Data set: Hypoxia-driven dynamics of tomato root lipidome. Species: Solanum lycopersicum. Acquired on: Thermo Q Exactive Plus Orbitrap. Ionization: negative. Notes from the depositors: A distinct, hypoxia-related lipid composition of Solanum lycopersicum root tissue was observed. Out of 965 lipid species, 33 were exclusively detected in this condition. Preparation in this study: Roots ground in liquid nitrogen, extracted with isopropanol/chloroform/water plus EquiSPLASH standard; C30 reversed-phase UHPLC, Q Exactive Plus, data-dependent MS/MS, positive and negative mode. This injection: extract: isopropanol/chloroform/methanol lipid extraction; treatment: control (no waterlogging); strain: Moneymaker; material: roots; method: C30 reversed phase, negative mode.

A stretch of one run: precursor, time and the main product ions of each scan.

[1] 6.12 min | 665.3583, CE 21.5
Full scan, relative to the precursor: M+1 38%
m/e | height
----- | -----
70.9466 | 26
73.9268 | 25
73.9304 | 59
115.9190 | 25
158.9745 | 37
491.3442 | 26
518.1968 | 29
521.1298 | 26
563.9884 | 34
665.3575 | 1000

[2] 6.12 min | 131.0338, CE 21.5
m/e | height
----- | -----
85.0640 | 42
87.0436 | 157
98.9377 | 78
99.9244 | 301
113.0228 | 33
113.9249 | 1000
114.0024 | 33
131.0335 | 97

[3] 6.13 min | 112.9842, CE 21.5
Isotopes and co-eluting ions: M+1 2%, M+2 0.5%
m/e | height
----- | -----
59.0487 | 10
68.9942 | 1000
70.4627 | 14
112.9842 | 97

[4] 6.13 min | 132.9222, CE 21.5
m/e | height
----- | -----
71.0540 | 20
100.9322 | 96
115.9194 | 1000
116.9195 | 49
132.9222 | 195

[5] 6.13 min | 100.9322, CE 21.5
m/e | height
----- | -----
99.9243 | 286
100.9246 | 227
100.9321 | 1000
100.9669 | 6

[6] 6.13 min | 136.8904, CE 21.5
m/e | height
----- | -----
65.0637 | 12
70.8821 | 64
93.0331 | 96
121.9239 | 12
136.8905 | 1000

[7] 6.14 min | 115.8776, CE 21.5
m/e | height
----- | -----
70.9338 | 51
70.9380 | 64
99.9243 | 1000
115.8781 | 51

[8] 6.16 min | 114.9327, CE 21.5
m/e | height
----- | -----
68.9942 | 59
68.9974 | 10
97.9298 | 112
99.9243 | 913
114.9327 | 1000

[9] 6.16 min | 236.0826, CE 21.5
m/e | height
----- | -----
52.9871 | 122
52.9897 | 174
87.9239 | 165
91.9297 | 350
103.9188 | 632
145.9295 | 272
174.0088 | 327
176.0242 | 948
178.0397 | 1000
199.8497 | 172
201.0345 | 135
236.0836 | 180

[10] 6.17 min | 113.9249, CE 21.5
m/e | height
----- | -----
68.9942 | 140
69.9976 | 129
71.0843 | 33
97.9299 | 123
113.9249 | 1000

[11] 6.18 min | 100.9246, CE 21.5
m/e | height
----- | -----
99.9243 | 305
100.9246 | 279
100.9321 | 1000
100.9654 | 7

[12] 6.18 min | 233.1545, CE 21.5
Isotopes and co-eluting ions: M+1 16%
m/e | height
----- | -----
66.9608 | 7
69.8809 | 93
82.0342 | 8
83.0489 | 12
101.9239 | 8
188.9410 | 10
233.1542 | 1000
